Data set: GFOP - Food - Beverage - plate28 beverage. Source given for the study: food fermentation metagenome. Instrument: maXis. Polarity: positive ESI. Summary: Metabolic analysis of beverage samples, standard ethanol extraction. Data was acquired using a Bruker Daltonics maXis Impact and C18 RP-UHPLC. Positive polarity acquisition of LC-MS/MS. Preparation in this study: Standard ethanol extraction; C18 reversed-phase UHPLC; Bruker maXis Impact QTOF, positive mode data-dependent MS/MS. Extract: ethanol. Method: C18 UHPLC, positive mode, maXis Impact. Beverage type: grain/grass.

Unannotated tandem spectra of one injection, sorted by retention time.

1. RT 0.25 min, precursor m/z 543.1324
Top [above 70% of base peak] | 543.1317
Mid [10-30%] | 365.1050
Low [below 10%] | 540.2271; 541.1710; 280.0910; 522.2166; 118.0847; 366.1122; 541.2301; 202.0711; 360.1708; 378.1850; 381.0782; 216.1246; 299.1262; 509.1491; 205.0699; 150.0927; 281.0868; 296.0612; 248.1091

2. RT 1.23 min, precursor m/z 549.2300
Top [above 70% of base peak] | 307.1654
High [30-70%] | 230.1389; 355.1860
Mid [10-30%] | 392.1927; 517.2415; 373.1997; 337.1753; 243.1309; 229.1525; 535.2521; 197.1284; 303.1333; 164.1062
Low [below 10%] | 116.0724; 192.0653; 308.1710; 333.1446; 213.1324; 351.1525; 145.0484; 212.1254; 225.0911; 170.0812; 134.0972; 86.0954; 334.1458; 315.1360; 161.1085

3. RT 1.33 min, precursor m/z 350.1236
Top [above 70% of base peak] | 224.0916
Mid [10-30%] | 206.0778; 225.0939
Low [below 10%] | 205.0485; 152.0721; 120.0435; 207.0829; 120.0772; 166.0879; 332.1168

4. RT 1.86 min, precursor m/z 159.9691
Top [above 70% of base peak] | 143.0734
Mid [10-30%] | 144.0758; 117.0583; 142.0646
Low [below 10%] | 115.0550; 130.0644; 158.0957; 141.0686; 116.0631

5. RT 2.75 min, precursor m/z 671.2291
Top [above 70% of base peak] | 347.1240
Mid [10-30%] | 329.1153; 348.1278; 509.1826
Low [below 10%] | 671.2294; 311.1025; 330.1187; 349.1340; 293.0937; 510.1737; 239.0786; 424.2104; 491.1684

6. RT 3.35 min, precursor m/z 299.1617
Top [above 70% of base peak] | 293.0803; 278.0576; 283.1080; 295.0956
High [30-70%] | 157.1096; 211.0863; 235.0791; 185.0710; 267.1026; 263.0710
Mid [10-30%] | 277.0871; 239.0797; 131.1283; 201.0536; 207.0820; 114.1023; 167.0595; 247.0881; 294.0864; 236.0809; 279.0639; 265.0873; 98.0620; 220.1016; 222.0766
Low [below 10%] | 268.1072; 86.0949; 296.1003

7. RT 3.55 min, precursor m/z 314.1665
Top [above 70% of base peak] | 211.0864; 239.0820; 283.1085
Mid [10-30%] | 185.0698; 284.1120; 212.0907; 167.0608; 240.0847; 265.0963
Low [below 10%] | 235.0888; 247.0863; 312.1070; 213.0655; 188.0714; 223.0863; 169.0741; 222.0776; 250.1039; 276.0829; 248.0913; 266.1004; 236.0948; 193.0731; 186.0742; 237.0986; 249.1006; 159.0913; 195.0566

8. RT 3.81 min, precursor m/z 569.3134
Top [above 70% of base peak] | 569.3107
Mid [10-30%] | 213.1231; 120.0807; 86.0985; 245.1200
Low [below 10%] | 566.2473; 200.1404; 116.0741; 326.2099; 129.1128; 229.1536; 294.1787; 427.1861

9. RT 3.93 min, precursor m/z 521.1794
Top [above 70% of base peak] | 279.0761; 309.0861
High [30-70%] | 327.0978
Mid [10-30%] | 489.1494; 280.0788; 251.0806; 310.0928; 261.0656; 328.1022; 281.0908; 291.0763; 265.0971; 129.1016
Low [below 10%] | 120.0814; 233.0711; 302.1490; 490.1537; 263.0799; 341.1855; 216.0979; 221.1300; 176.1056; 329.1017; 70.0645; 229.1545; 131.0816; 271.0604; 382.1347

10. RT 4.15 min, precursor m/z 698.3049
Top [above 70% of base peak] | 283.1395
High [30-70%] | 302.1477; 396.2240
Mid [10-30%] | 368.2282; 169.0964; 284.1420; 245.1115; 303.1516; 397.2263
Low [below 10%] | 415.2386; 369.2337; 493.2797; 379.1983; 141.0989; 351.2021; 226.1166; 465.2822; 70.0672; 255.1464; 461.1280; 282.1422; 589.1886; 229.1556; 246.1172; 200.1360; 186.0894; 85.0292; 339.2073

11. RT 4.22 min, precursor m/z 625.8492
Top [above 70% of base peak] | 623.0319
High [30-70%] | 622.0284
Mid [10-30%] | 624.0327
Low [below 10%] | 541.0085; 228.1340; 540.0059; 477.9893; 478.9909; 558.0160; 476.9928; 475.9919; 559.0145

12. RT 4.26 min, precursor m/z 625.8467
Top [above 70% of base peak] | 623.0317
High [30-70%] | 622.0284
Mid [10-30%] | 624.0353
Low [below 10%] | 541.0090; 540.0075; 559.0192; 477.9878; 478.9930; 558.0156; 393.9679; 455.9870; 475.9926; 415.9759; 456.9887

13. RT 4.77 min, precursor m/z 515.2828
Top [above 70% of base peak] | 515.2835
Mid [10-30%] | 353.2296
Low [below 10%] | 354.2328; 497.2755; 513.2645; 152.0586

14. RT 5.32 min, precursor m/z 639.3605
Top [above 70% of base peak] | 279.2330
Mid [10-30%] | 280.2351; 297.2464
Low [below 10%] | 113.0965; 149.1310; 147.1144

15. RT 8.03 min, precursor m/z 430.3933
Top [above 70% of base peak] | 311.2956
Mid [10-30%] | 312.2989; 430.3907

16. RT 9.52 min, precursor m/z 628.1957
Top [above 70% of base peak] | 355.0705
High [30-70%] | 299.0619; 223.0635; 356.0728; 285.0091
Mid [10-30%] | 359.0312; 371.1008; 357.0679; 300.0624; 225.0444; 281.0517; 360.0277; 224.0664
Low [below 10%] | 301.0605; 429.0873; 372.1041; 266.9987; 73.0482; 287.0121; 297.0802; 361.0302; 341.0143; 286.0124; 167.0552; 445.1162; 283.0490; 430.0890; 303.0208

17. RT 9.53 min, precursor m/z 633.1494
Top [above 70% of base peak] | 633.1503
Mid [10-30%] | 223.0655; 358.0684
Low [below 10%] | 355.0708; 357.0709; 361.0238; 225.0625; 301.0657; 300.0597; 360.0270; 225.0396; 299.0610; 356.0760; 224.0636; 287.0070; 372.1003

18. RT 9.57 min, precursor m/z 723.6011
Top [above 70% of base peak] | 723.6019

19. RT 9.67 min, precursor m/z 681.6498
Top [above 70% of base peak] | 381.3847; 645.6271
High [30-70%] | 382.3878; 646.6334
Mid [10-30%] | 364.3624; 100.1114
Low [below 10%] | 383.3938; 647.6360; 365.3587; 663.6429; 681.6491; 664.6379

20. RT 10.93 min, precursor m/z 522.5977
Top [above 70% of base peak] | 522.5986
Mid [10-30%] | 190.9009

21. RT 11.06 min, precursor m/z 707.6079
Top [above 70% of base peak] | 707.6070
Low [below 10%] | 705.5899

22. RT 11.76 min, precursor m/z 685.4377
Top [above 70% of base peak] | 685.4365

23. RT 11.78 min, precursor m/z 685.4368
Top [above 70% of base peak] | 685.4366

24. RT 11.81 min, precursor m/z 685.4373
Top [above 70% of base peak] | 685.4370

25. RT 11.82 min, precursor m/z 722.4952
Top [above 70% of base peak] | 685.4363
Mid [10-30%] | 686.4413; 551.3286
Low [below 10%] | 495.2677; 607.3909; 663.4529; 552.3344; 608.3940; 496.2706; 664.4569; 665.4568

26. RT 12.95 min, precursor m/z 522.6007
Top [above 70% of base peak] | 522.5993
Low [below 10%] | 215.9946; 237.9801; 123.0402; 298.3445
